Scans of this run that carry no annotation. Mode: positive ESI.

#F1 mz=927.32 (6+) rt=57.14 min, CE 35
|ProductMz|Int.|
|:-:|:-:|
|1144.51|999|
|1157.85|917|
|912.87|722|
|1179.48|679|
|943.88|599|
|1110.89|581|
|1129.94|580|
|1138.30|559|
|909.59|503|
|968.18|490|
|758.59|467|
|1201.22|463|
|904.41|415|
|858.79|404|
|911.07|390|
|780.16|340|
|883.15|334|
|1220.43|318|
|1090.61|306|
|954.16|270|
|1033.62|268|
|762.03|254|

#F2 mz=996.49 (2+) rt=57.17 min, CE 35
|ProductMz|Int.|
|:-:|:-:|
|1363.50|999|
|978.49|997|
|1486.49|882|
|1040.65|785|
|934.60|652|
|629.26|595|
|506.25|565|
|605.26|552|
|1148.64|547|
|1345.80|524|
|1487.62|449|
|1369.94|420|
|1089.88|413|
|716.12|412|
|1274.67|405|
|1387.75|403|
|819.57|388|
|844.38|324|
|1276.64|304|
|754.34|295|
|945.35|292|
|1047.78|281|

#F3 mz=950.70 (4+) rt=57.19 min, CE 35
|ProductMz|Int.|
|:-:|:-:|
|1125.09|999|
|1066.67|902|
|980.47|706|
|798.75|629|
|932.50|531|
|1200.88|509|
|925.10|473|
|689.78|471|
|853.51|434|
|1195.30|427|
|937.97|375|
|1230.66|375|
|904.04|370|
|857.70|364|
|1092.01|362|
|469.38|360|
|856.75|355|
|1061.07|347|
|998.78|323|
|1285.26|317|
|587.38|313|
|746.12|298|

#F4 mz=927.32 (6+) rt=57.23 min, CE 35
|ProductMz|Int.|
|:-:|:-:|
|1201.41|999|
|858.58|661|
|1138.30|557|
|1129.66|476|
|780.18|474|
|968.42|469|
|1001.37|413|
|1157.91|404|
|1008.88|388|
|1197.00|384|
|900.18|370|
|882.07|369|
|1179.54|294|
|1144.61|283|
|972.81|260|
|990.84|258|
|964.50|253|
|758.36|233|
|854.11|229|
|959.50|218|
|379.91|210|
|1007.50|207|

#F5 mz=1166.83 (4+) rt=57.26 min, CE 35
|ProductMz|Int.|
|:-:|:-:|
|1144.94|999|
|1123.41|919|
|1391.60|754|
|1277.80|659|
|1142.83|480|
|1079.52|442|
|1149.68|432|
|1307.57|397|
|1135.97|370|
|1264.93|364|
|1118.62|354|
|1027.58|340|
|906.99|329|
|1398.10|299|
|927.44|293|
|1855.62|289|
|1417.89|265|
|1450.53|259|
|760.40|258|
|1152.06|243|
|1148.03|236|
|1318.52|227|

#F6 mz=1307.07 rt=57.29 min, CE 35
|ProductMz|Int.|
|:-:|:-:|
|1291.03|999|
|1251.34|987|
|1288.49|669|
|1146.69|473|
|1073.71|405|
|1271.01|370|
|409.96|327|
|1140.95|310|
|1249.09|275|
|879.09|261|
|1171.94|258|
|1031.03|230|
|1008.14|225|
|1029.09|215|
|1183.73|211|
|1239.80|205|
|1102.00|197|
|1141.56|193|
|1159.38|181|
|933.01|172|
|1204.85|171|
|1195.06|156|

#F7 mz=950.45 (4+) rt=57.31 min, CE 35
|ProductMz|Int.|
|:-:|:-:|
|925.39|999|
|932.29|512|
|1125.40|453|
|1164.89|409|
|984.14|349|
|1077.48|340|
|857.28|335|
|959.69|320|
|872.27|309|
|926.32|288|
|1158.68|280|
|1112.20|277|
|427.27|267|
|935.66|265|
|968.41|259|
|1195.34|238|
|568.53|237|
|936.72|236|
|1067.40|235|
|1118.47|233|
|1192.57|230|
|1191.87|229|

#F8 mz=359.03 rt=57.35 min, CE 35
|ProductMz|Int.|
|:-:|:-:|
|341.08|999|
|270.14|185|
|269.08|143|
|271.01|88|
|315.06|85|
|327.04|57|
|358.64|50|
|343.01|46|
|265.18|42|
|267.96|33|
|318.22|33|
|287.98|31|
|287.02|31|
|322.98|31|
|339.26|31|
|342.04|29|
|300.05|22|
|313.14|21|
|328.96|20|

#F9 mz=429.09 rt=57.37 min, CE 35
|ProductMz|Int.|
|:-:|:-:|
|341.02|999|
|358.64|87|
|411.26|49|
|410.49|38|
|319.13|38|
|357.64|29|
|385.19|22|

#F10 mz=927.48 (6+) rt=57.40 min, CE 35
|ProductMz|Int.|
|:-:|:-:|
|1201.22|999|
|903.85|735|
|1129.68|543|
|1197.02|535|
|780.00|503|
|1176.11|427|
|900.48|421|
|968.66|361|
|1009.13|337|
|1110.75|315|
|1181.99|309|
|1179.62|308|
|999.58|304|
|758.64|304|
|882.18|295|
|1157.91|294|
|762.62|287|
|909.20|261|
|989.58|238|
|1182.67|231|
|1106.69|228|
|1138.34|219|

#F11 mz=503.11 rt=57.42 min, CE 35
|ProductMz|Int.|
|:-:|:-:|
|280.99|999|
|415.20|264|
|485.12|212|
|341.12|132|
|221.06|94|
|484.18|52|
|298.18|43|
|388.95|43|
|462.06|42|
|457.35|39|
|264.98|37|
|486.23|35|
|459.54|32|
|298.94|32|
|414.60|28|
|366.46|28|
|467.41|27|
|417.17|25|
|439.05|22|

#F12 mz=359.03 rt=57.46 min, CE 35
|ProductMz|Int.|
|:-:|:-:|
|340.99|999|
|269.08|156|
|270.01|155|
|268.24|126|
|271.13|108|
|326.99|102|
|317.80|56|
|339.00|54|
|358.78|39|
|285.62|35|
|322.87|34|
|315.05|33|
|314.24|31|
|342.23|31|
|265.05|30|
|343.10|29|
|288.11|27|
|289.01|27|
|313.16|21|
|286.89|20|

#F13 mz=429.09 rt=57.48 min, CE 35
|ProductMz|Int.|
|:-:|:-:|
|341.06|999|
|358.73|50|
|318.95|44|
|410.49|41|
|411.23|37|
|358.08|32|

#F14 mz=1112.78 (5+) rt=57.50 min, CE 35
|ProductMz|Int.|
|:-:|:-:|
|1253.68|999|
|1202.42|839|
|1224.81|832|
|1201.45|760|
|1281.80|725|
|1094.05|658|
|1196.85|644|
|1171.41|580|
|1334.44|563|
|1335.51|559|
|1053.13|555|
|1376.18|554|
|1068.89|498|
|1517.83|497|
|1045.97|488|
|1252.95|487|
|953.51|454|
|1225.50|439|
|878.61|433|
|1196.06|427|
|1437.94|426|
|1220.26|396|

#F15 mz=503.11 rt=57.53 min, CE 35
|ProductMz|Int.|
|:-:|:-:|
|281.11|999|
|415.15|269|
|484.49|149|
|485.42|127|
|341.06|85|
|221.00|81|
|443.76|51|
|465.31|39|
|265.04|39|
|298.66|38|
|483.08|37|
|409.10|35|
|459.04|34|
|475.18|32|
|467.09|32|
|473.31|32|
|457.12|26|
|461.87|24|
|487.42|21|
|431.04|21|
|297.99|21|
|474.31|20|

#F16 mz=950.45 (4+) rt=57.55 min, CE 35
|ProductMz|Int.|
|:-:|:-:|
|1124.92|999|
|925.43|607|
|872.28|559|
|834.42|500|
|997.28|383|
|836.07|383|
|1200.82|332|
|852.05|315|
|905.43|313|
|1066.43|302|
|1230.75|300|
|933.78|297|
|932.68|293|
|935.84|264|
|878.24|242|
|1067.58|234|
|862.42|230|
|1037.76|229|
|1004.91|220|
|698.19|219|
|1567.28|195|
|853.51|185|

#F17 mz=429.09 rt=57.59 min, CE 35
|ProductMz|Int.|
|:-:|:-:|
|341.03|999|
|358.52|68|
|411.29|54|
|410.18|37|
|318.97|36|
|357.48|33|

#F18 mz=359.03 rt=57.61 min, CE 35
|ProductMz|Int.|
|:-:|:-:|
|340.99|999|
|270.09|147|
|269.01|132|
|327.06|100|
|271.09|87|
|315.14|63|
|339.01|50|
|331.28|43|
|287.92|41|
|358.85|40|
|267.96|38|
|313.22|31|
|265.16|31|
|311.14|30|
|342.05|29|
|272.10|26|
|326.41|25|
|260.15|22|
|288.91|22|
|318.11|21|
|287.07|21|
|286.18|21|

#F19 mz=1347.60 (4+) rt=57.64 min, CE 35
|ProductMz|Int.|
|:-:|:-:|
|1274.69|999|
|1693.59|434|
|1426.93|417|
|1310.79|397|
|1270.36|396|
|1577.69|355|
|1276.91|339|
|1692.98|326|
|1202.33|324|
|1329.56|320|
|1685.14|306|
|1548.57|288|
|1480.36|272|
|1307.05|261|
|1304.89|239|
|1257.73|236|
|1689.48|229|
|1283.67|218|
|505.36|218|
|1241.20|211|
|1661.17|201|
|1475.39|199|

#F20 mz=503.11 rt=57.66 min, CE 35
|ProductMz|Int.|
|:-:|:-:|
|281.13|999|
|414.97|284|
|485.27|127|
|484.52|125|
|341.07|100|
|221.12|87|
|265.12|62|
|409.16|51|
|298.96|50|
|486.43|39|
|467.22|38|
|459.13|37|
|461.26|30|
|444.13|27|
|462.13|25|
|429.16|24|
|388.90|24|
|466.15|22|
|410.65|22|
|297.70|21|
|443.14|20|
|473.31|20|

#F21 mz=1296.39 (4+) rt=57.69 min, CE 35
|ProductMz|Int.|
|:-:|:-:|
|1273.08|999|
|1522.28|744|
|1494.70|734|
|1483.12|702|
|1670.27|612|
|1612.89|582|
|1409.06|568|
|1626.86|557|
|1528.83|490|
|1477.54|489|
|1609.45|485|
|1799.51|464|
|1579.55|443|
|1218.85|433|
|1258.50|430|
|1685.62|401|
|1217.81|400|
|1930.28|400|
|1091.57|398|
|1279.03|387|
|1757.15|383|
|1401.09|382|

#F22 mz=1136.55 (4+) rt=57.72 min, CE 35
|ProductMz|Int.|
|:-:|:-:|
|752.27|999|
|865.45|674|
|1119.54|623|
|978.60|613|
|1501.67|565|
|1110.78|467|
|1055.91|439|
|1227.16|399|
|1329.58|363|
|1614.64|338|
|1183.60|327|
|1264.71|309|
|989.37|303|
|990.28|297|
|1283.93|295|
|1189.69|279|
|1518.32|262|
|1518.99|252|
|1109.91|226|
|1216.53|223|
|1163.30|218|
|665.44|212|

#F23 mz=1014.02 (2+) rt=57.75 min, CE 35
|ProductMz|Int.|
|:-:|:-:|
|1073.55|999|
|841.39|759|
|1316.61|675|
|1589.56|556|
|954.70|551|
|1245.68|499|
|681.39|483|
|1186.61|466|
|1117.59|455|
|711.49|448|
|782.34|405|
|788.87|334|
|1074.71|296|
|598.24|289|
|1752.54|288|
|1590.65|273|
|438.42|248|
|979.54|213|
|1135.22|193|
|995.90|182|
|1187.49|168|
|1317.66|165|

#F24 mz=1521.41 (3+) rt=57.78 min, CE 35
|ProductMz|Int.|
|:-:|:-:|
|1806.86|999|
|1749.11|840|
|1619.26|788|
|1927.97|649|
|1610.58|617|
|1863.55|609|
|1476.33|539|
|1900.21|527|
|1569.16|466|
|1173.82|442|
|1807.71|411|
|1851.37|408|
|1330.76|372|
|1646.11|363|
|1446.57|361|
|1395.17|343|
|1568.12|343|
|1740.88|335|
|1676.26|331|
|1477.31|327|
|1407.71|320|
|1852.05|308|

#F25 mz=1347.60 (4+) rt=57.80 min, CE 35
|ProductMz|Int.|
|:-:|:-:|
|1449.54|999|
|1876.19|872|
|1499.71|748|
|1327.64|747|
|1283.45|730|
|1388.65|702|
|1270.63|680|
|1198.56|646|
|1329.69|623|
|930.77|588|
|1197.74|556|
|1752.88|553|
|1480.62|547|
|1240.91|507|
|1129.54|488|
|1196.79|473|
|1625.74|441|
|1332.38|422|
|1743.77|418|
|1475.30|394|
|1852.88|394|
|1837.44|388|

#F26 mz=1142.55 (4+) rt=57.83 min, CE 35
|ProductMz|Int.|
|:-:|:-:|
|1121.12|999|
|1276.06|723|
|1120.07|577|
|959.75|559|
|1109.08|552|
|1128.92|511|
|1488.84|510|
|1123.72|469|
|1204.62|463|
|1220.38|435|
|1337.71|406|
|1168.78|346|
|1073.15|336|
|1207.98|336|
|862.85|301|
|1094.13|295|
|1342.76|294|
|989.81|279|
|1115.63|261|
|1122.15|258|
|1209.80|256|
|1622.77|256|

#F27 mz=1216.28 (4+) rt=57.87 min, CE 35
|ProductMz|Int.|
|:-:|:-:|
|1199.32|999|
|1428.35|688|
|1462.69|581|
|1177.20|444|
|1148.45|439|
|1390.23|402|
|1192.45|397|
|1227.93|392|
|921.91|385|
|1282.03|385|
|1325.91|377|
|1589.46|376|
|1079.57|376|
|1181.07|369|
|1574.58|364|
|1156.11|362|
|1178.39|357|
|1479.86|353|
|1828.77|351|
|1353.53|351|
|1318.29|348|
|1040.56|347|

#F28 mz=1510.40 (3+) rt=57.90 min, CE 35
|ProductMz|Int.|
|:-:|:-:|
|1478.94|999|
|1652.89|934|
|1492.51|892|
|1488.84|871|
|1267.55|867|
|1317.49|834|
|1526.10|817|
|1756.07|807|
|1977.69|791|
|1703.34|753|
|1623.66|635|
|1483.68|549|
|1399.98|542|
|1827.36|504|
|1667.21|462|
|1457.83|454|
|1126.25|449|
|1136.10|394|
|1072.13|377|
|1905.95|367|
|1411.39|364|
|1449.09|355|

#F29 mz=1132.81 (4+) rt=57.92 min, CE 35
|ProductMz|Int.|
|:-:|:-:|
|1114.75|999|
|1273.84|791|
|1101.23|552|
|1102.38|547|
|1451.79|414|
|1106.11|356|
|1064.87|334|
|1117.95|327|
|1234.20|318|
|1434.49|314|
|1080.96|308|
|1181.40|290|
|1144.44|284|
|1190.33|277|
|1344.57|273|
|1116.95|268|
|1109.54|265|
|1422.25|250|
|1076.71|228|
|1248.76|217|
|1103.67|216|
|1189.49|215|

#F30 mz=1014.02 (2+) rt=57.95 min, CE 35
|ProductMz|Int.|
|:-:|:-:|
|782.37|999|
|995.38|918|
|841.26|807|
|996.33|794|
|1073.69|762|
|1589.86|588|
|681.49|543|
|438.21|466|
|991.14|462|
|954.54|452|
|1245.68|425|
|1252.89|406|
|982.81|400|
|983.47|395|
|1117.57|389|
|949.86|378|
|1576.97|371|
|900.57|369|
|1316.61|353|
|955.23|352|
|1119.24|347|
|789.09|318|

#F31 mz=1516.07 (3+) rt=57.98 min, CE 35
|ProductMz|Int.|
|:-:|:-:|
|1495.96|999|
|1497.48|918|
|1612.75|841|
|1999.31|801|
|922.99|797|
|1465.88|740|
|1686.49|701|
|919.81|675|
|1311.18|613|
|1466.56|590|
|1492.53|588|
|1221.64|566|
|1725.05|542|
|1448.93|515|
|1423.24|454|
|1319.96|443|
|1825.86|439|
|1457.34|436|
|1441.06|401|
|1080.68|383|
|1737.18|365|
|1488.50|358|

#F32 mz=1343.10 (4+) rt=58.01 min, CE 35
|ProductMz|Int.|
|:-:|:-:|
|1321.23|999|
|1325.15|887|
|1684.50|850|
|1541.53|609|
|1283.14|590|
|1214.84|488|
|1431.22|390|
|972.03|384|
|1269.68|328|
|1314.60|328|
|808.46|323|
|1506.08|323|
|1278.68|319|
|1365.08|316|
|1424.61|310|
|1189.01|299|
|1464.53|295|
|1312.69|293|
|1668.98|292|
|1306.52|286|
|1265.18|276|
|1947.99|253|

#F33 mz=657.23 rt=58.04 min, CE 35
|ProductMz|Int.|
|:-:|:-:|
|366.11|999|
|638.36|966|
|639.45|703|
|274.11|279|
|204.09|194|
|391.24|169|
|292.03|164|
|613.42|148|
|612.40|137|
|596.73|130|
|558.37|122|
|647.46|118|
|611.50|105|
|645.84|101|
|621.32|101|
|628.18|97|
|595.39|94|
|353.50|85|
|636.21|85|
|620.26|84|
|618.21|84|
|599.67|83|

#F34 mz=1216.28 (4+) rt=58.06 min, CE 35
|ProductMz|Int.|
|:-:|:-:|
|1198.29|999|
|1353.42|974|
|1079.22|875|
|1172.33|734|
|1416.63|703|
|1428.76|666|
|1263.89|632|
|1434.58|618|
|1396.83|579|
|1468.26|567|
|1573.01|564|
|1165.95|563|
|1199.80|559|
|1447.11|518|
|1512.93|509|
|675.37|497|
|1333.98|482|
|1180.23|477|
|1485.03|465|
|1334.82|454|
|1027.50|442|
|1052.10|430|

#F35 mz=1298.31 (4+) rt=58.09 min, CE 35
|ProductMz|Int.|
|:-:|:-:|
|1281.13|999|
|1245.77|858|
|1473.42|793|
|1224.29|772|
|1280.34|697|
|1456.17|674|
|1363.26|665|
|1552.95|612|
|1448.40|508|
|1453.36|486|
|1803.39|472|
|1246.41|469|
|1058.73|429|
|870.58|421|
|1942.86|405|
|1029.53|400|
|1233.97|398|
|1546.76|384|
|1682.48|382|
|1538.73|375|
|1266.82|360|
|1242.16|360|

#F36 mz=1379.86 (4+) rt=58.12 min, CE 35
|ProductMz|Int.|
|:-:|:-:|
|1361.56|999|
|1331.28|707|
|1726.55|668|
|1478.86|616|
|1387.09|584|
|1483.79|487|
|1270.18|450|
|1318.11|435|
|1313.68|400|
|1577.79|365|
|986.80|361|
|1122.77|355|
|1354.78|344|
|1029.86|342|
|1335.93|341|
|1250.94|317|
|1333.87|298|
|1321.04|296|
|1163.48|292|
|775.66|291|
|947.85|288|
|1786.73|283|

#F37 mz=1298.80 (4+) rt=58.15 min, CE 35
|ProductMz|Int.|
|:-:|:-:|
|1206.17|999|
|1280.17|859|
|1236.47|772|
|1333.51|542|
|1263.57|529|
|870.55|529|
|1246.39|528|
|1147.24|524|
|1342.25|502|
|1255.30|489|
|1515.21|482|
|1438.88|472|
|1624.37|431|
|1198.64|426|
|1280.98|418|
|1649.31|412|
|1029.84|407|
|1412.56|399|
|1853.78|396|
|1188.80|389|
|1217.04|387|
|1035.64|384|

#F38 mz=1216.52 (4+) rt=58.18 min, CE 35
|ProductMz|Int.|
|:-:|:-:|
|1198.52|999|
|1197.58|964|
|1194.38|900|
|1323.25|738|
|1195.49|655|
|1265.84|645|
|1302.53|643|
|1316.25|605|
|1164.84|595|
|1390.60|549|
|1043.85|546|
|1414.14|536|
|1566.33|523|
|1176.40|521|
|1562.59|500|
|1301.31|480|
|1923.27|474|
|563.92|467|
|1829.92|466|
|864.10|459|
|1568.59|458|
|1180.01|444|

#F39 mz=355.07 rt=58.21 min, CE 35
|ProductMz|Int.|
|:-:|:-:|
|267.02|999|
|337.20|138|
|285.08|122|
|336.20|91|
|339.11|49|
|284.46|38|
|327.23|30|
|326.22|22|

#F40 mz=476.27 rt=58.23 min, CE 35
|ProductMz|Int.|
|:-:|:-:|
|458.29|999|
|459.28|605|
|457.57|507|
|447.38|484|
|448.25|353|
|460.85|302|
|441.35|192|
|412.19|177|
|440.32|160|
|431.38|157|
|432.46|139|
|430.16|137|
|391.30|135|
|420.59|121|
|449.35|112|
|357.29|94|
|344.18|89|
|434.92|87|
|403.60|85|
|370.47|85|
|433.31|82|
|383.59|80|

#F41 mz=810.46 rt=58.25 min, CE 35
|ProductMz|Int.|
|:-:|:-:|
|792.48|999|
|791.66|426|
|776.39|282|
|756.29|240|
|766.37|233|
|765.29|205|
|793.65|170|
|687.62|157|
|621.39|143|
|801.23|122|
|705.30|109|
|645.56|107|
|672.34|98|
|580.19|96|
|629.48|96|
|577.57|92|
|750.98|90|
|610.42|88|
|783.72|74|
|691.30|73|
|619.46|72|
|774.54|72|

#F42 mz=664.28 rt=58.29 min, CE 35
|ProductMz|Int.|
|:-:|:-:|
|478.27|999|
|636.31|563|
|479.30|219|
|637.35|167|
|421.24|98|
|619.38|86|
|620.42|83|
|494.31|82|
|645.37|58|
|646.43|57|
|420.21|45|
|492.25|45|
|493.29|44|
|513.26|38|
|451.33|38|
|649.33|38|
|635.32|36|
|464.25|36|
|450.32|31|
|422.31|31|
|577.41|30|
|607.41|28|

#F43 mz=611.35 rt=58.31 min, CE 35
|ProductMz|Int.|
|:-:|:-:|
|593.34|999|
|592.44|442|
|549.39|299|
|565.52|262|
|575.11|154|
|594.49|142|
|582.90|125|
|539.51|121|
|591.46|107|
|566.53|99|
|548.60|98|
|495.51|93|
|416.80|93|
|469.30|92|
|423.22|90|
|490.31|79|
|584.03|72|
|475.24|67|
|513.08|60|
|316.31|59|
|580.42|56|
|256.21|56|

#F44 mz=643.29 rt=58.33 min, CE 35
|ProductMz|Int.|
|:-:|:-:|
|625.35|999|
|624.05|713|
|525.33|414|
|624.73|279|
|580.19|239|
|557.39|152|
|569.09|150|
|587.08|134|
|453.34|125|
|524.41|120|
|349.25|115|
|599.55|83|
|427.21|83|
|438.43|82|
|471.32|77|
|597.23|75|
|627.98|71|
|385.10|70|
|615.35|69|
|607.27|69|
|581.33|68|
|541.34|67|

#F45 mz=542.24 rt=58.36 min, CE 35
|ProductMz|Int.|
|:-:|:-:|
|356.18|999|
|357.22|292|
|524.31|179|
|523.34|154|
|372.25|81|
|514.18|52|
|497.40|45|
|525.25|43|
|370.34|34|
|506.39|32|
|401.19|31|
|513.21|29|
|507.08|28|
|526.17|27|
|407.16|23|
|527.26|23|
|486.24|23|
|371.32|21|
|495.32|21|
|502.66|21|

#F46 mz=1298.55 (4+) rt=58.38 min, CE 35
|ProductMz|Int.|
|:-:|:-:|
|1230.54|999|
|1405.80|659|
|1254.64|653|
|1653.90|611|
|1724.54|534|
|1229.73|533|
|1384.26|500|
|1234.49|495|
|1553.36|495|
|1218.57|462|
|1280.24|459|
|966.34|450|
|1029.69|448|
|1124.05|447|
|1818.91|440|
|1505.03|435|
|960.25|435|
|1255.84|434|
|533.90|430|
|1137.43|417|
|862.85|392|
|1682.41|382|

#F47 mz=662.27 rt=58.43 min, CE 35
|ProductMz|Int.|
|:-:|:-:|
|476.33|999|
|477.34|202|
|492.44|77|
|634.37|56|
|490.36|37|
|618.35|34|
|462.27|27|
|491.52|21|

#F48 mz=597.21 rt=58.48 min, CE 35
|ProductMz|Int.|
|:-:|:-:|
|579.27|999|
|578.44|418|
|386.32|383|
|409.17|337|
|568.34|185|
|423.47|178|
|437.30|146|
|553.32|140|
|503.35|138|
|551.33|137|
|581.00|119|
|569.29|118|
|597.26|113|
|538.50|113|
|550.59|109|
|562.20|104|
|577.10|95|
|580.30|89|
|450.41|87|
|393.34|81|
|558.93|80|
|507.02|79|

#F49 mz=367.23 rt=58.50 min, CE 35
|ProductMz|Int.|
|:-:|:-:|
|349.23|999|
|348.36|348|
|133.04|285|
|350.22|232|
|339.22|201|
|196.12|189|
|279.08|185|
|323.28|171|
|309.33|155|
|293.13|153|
|177.04|146|
|321.15|137|
|221.23|131|
|347.13|112|
|265.15|112|
|308.60|102|
|281.31|98|
|220.61|88|
|351.20|84|
|326.83|73|
|237.21|72|
|340.08|72|

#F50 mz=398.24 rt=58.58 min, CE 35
|ProductMz|Int.|
|:-:|:-:|
|379.26|999|
|227.17|651|
|380.27|464|
|245.22|442|
|171.13|324|
|381.25|226|
|383.19|218|
|341.34|155|
|305.21|154|
|369.16|135|
|382.43|119|
|153.03|115|
|228.10|111|
|246.32|93|
|355.27|92|
|342.20|88|
|351.26|83|
|340.42|81|
|258.88|80|
|339.22|79|
|323.07|77|
|370.24|70|

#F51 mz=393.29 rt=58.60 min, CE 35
|ProductMz|Int.|
|:-:|:-:|
|376.30|999|
|375.34|160|
|374.29|39|
|365.31|30|
|347.24|29|

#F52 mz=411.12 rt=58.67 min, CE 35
|ProductMz|Int.|
|:-:|:-:|
|317.10|999|
|121.03|209|
|393.28|84|
|133.08|52|
|318.12|51|
|291.30|44|
|392.38|39|
|382.27|21|

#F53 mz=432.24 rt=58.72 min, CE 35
|ProductMz|Int.|
|:-:|:-:|
|415.23|999|
|414.60|197|
|413.49|30|
|397.19|23|

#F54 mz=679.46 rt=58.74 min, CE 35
|ProductMz|Int.|
|:-:|:-:|
|661.42|999|
|492.30|408|
|621.38|386|
|493.48|365|
|603.60|361|
|658.98|290|
|487.31|288|
|660.44|284|
|662.54|234|
|447.55|217|
|331.29|205|
|546.46|184|
|563.60|181|
|622.43|164|
|445.53|156|
|505.53|149|
|429.34|137|
|545.29|133|
|561.49|127|
|643.32|122|
|639.05|121|
|604.65|119|

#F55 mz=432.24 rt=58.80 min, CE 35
|ProductMz|Int.|
|:-:|:-:|
|415.22|999|
|414.61|159|
|413.70|47|
|403.17|22|

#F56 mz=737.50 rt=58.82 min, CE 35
|ProductMz|Int.|
|:-:|:-:|
|661.59|999|
|603.44|899|
|545.37|709|
|679.58|701|
|487.47|606|
|505.34|534|
|737.61|493|
|389.47|401|
|719.29|386|
|331.38|339|
|429.41|338|
|619.48|337|
|503.58|324|
|680.66|318|
|445.45|311|
|563.58|298|
|662.71|286|
|561.56|267|
|604.40|215|
|546.41|211|
|447.50|182|
|717.17|175|

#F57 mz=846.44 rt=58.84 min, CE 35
|ProductMz|Int.|
|:-:|:-:|
|828.29|999|
|377.33|689|
|607.78|687|
|819.66|676|
|515.66|555|
|827.03|484|
|391.49|421|
|437.22|415|
|685.70|402|
|509.30|378|
|810.92|361|
|811.76|357|
|554.84|355|
|733.77|344|
|624.41|343|
|642.60|326|
|506.59|326|
|801.89|269|
|598.42|251|
|421.17|233|
|287.00|232|
|603.61|217|

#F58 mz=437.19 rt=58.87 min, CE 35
|ProductMz|Int.|
|:-:|:-:|
|303.11|999|
|419.21|659|
|409.25|417|
|401.34|278|
|418.47|257|
|391.36|225|
|265.28|179|
|287.11|151|
|393.11|130|
|389.34|125|
|325.42|116|
|380.20|105|
|373.14|97|
|368.31|97|
|343.22|91|
|410.46|88|
|400.40|85|
|381.22|81|
|210.09|77|
|344.24|71|
|321.46|66|
|307.25|65|

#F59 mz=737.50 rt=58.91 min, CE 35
|ProductMz|Int.|
|:-:|:-:|
|661.55|999|
|679.80|814|
|545.46|788|
|487.50|723|
|621.51|637|
|719.55|632|
|603.44|605|
|505.44|561|
|737.65|464|
|389.46|441|
|680.77|422|
|561.59|409|
|678.73|398|
|445.30|396|
|720.26|316|
|563.54|285|
|662.84|284|
|447.26|272|
|677.99|220|
|604.47|219|
|331.22|218|
|491.95|170|

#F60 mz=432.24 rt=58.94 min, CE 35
|ProductMz|Int.|
|:-:|:-:|
|415.33|999|
|414.62|411|
|413.50|111|
|311.45|58|
|342.46|51|
|320.16|51|
|387.53|35|
|405.26|33|
|343.91|32|
|240.84|31|
|372.31|30|
|323.15|27|
|404.31|26|
|371.18|26|
|358.09|26|
|359.35|26|
|321.05|25|
|396.54|25|
|376.40|24|
|307.57|24|
|402.32|23|
|284.13|21|

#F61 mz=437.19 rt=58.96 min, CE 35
|ProductMz|Int.|
|:-:|:-:|
|303.13|999|
|419.06|586|
|409.19|484|
|407.88|266|
|410.30|225|
|391.29|172|
|325.24|136|
|220.94|94|
|246.33|92|
|390.27|90|
|304.09|87|
|363.51|85|
|296.48|85|
|379.16|81|
|316.35|81|
|301.44|75|
|279.13|73|
|405.15|71|
|287.13|68|
|417.14|64|
|335.38|63|
|353.22|62|

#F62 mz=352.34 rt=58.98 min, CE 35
|ProductMz|Int.|
|:-:|:-:|
|311.15|999|
|328.65|257|
|329.27|119|
|282.20|95|
|334.39|41|
|213.27|40|
|127.07|35|
|295.97|35|
|227.34|33|
|335.35|28|
|337.94|26|
|324.58|23|
|309.30|22|
|180.15|21|

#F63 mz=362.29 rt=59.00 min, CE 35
|ProductMz|Int.|
|:-:|:-:|
|345.01|999|
|327.24|509|
|344.08|455|
|347.65|135|
|334.15|127|
|317.27|83|
|361.97|80|
|228.19|77|
|283.30|63|
|268.08|58|
|279.28|52|
|346.06|49|
|193.89|49|
|300.39|48|
|291.20|44|
|249.41|42|
|351.06|41|
|238.06|38|
|276.05|36|
|316.36|32|
|188.91|28|
|250.12|27|

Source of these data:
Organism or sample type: Homo sapiens
Mass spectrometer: Thermo LTQ XL
Preparation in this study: Sweat pooled, frozen, lyophilized; SDS-PAGE in 2 gels (175 ug peptides or 2 ug protein), slices excised, in-gel digested, reversed-phase nanoLC-MS/MS (Easy-Spray PepMap) on LTQ XL.
Treatment: exercise on treadmill
Method: gel loaded with 2ug_Protein
Fraction: gel slice D
Material: sweat
Sample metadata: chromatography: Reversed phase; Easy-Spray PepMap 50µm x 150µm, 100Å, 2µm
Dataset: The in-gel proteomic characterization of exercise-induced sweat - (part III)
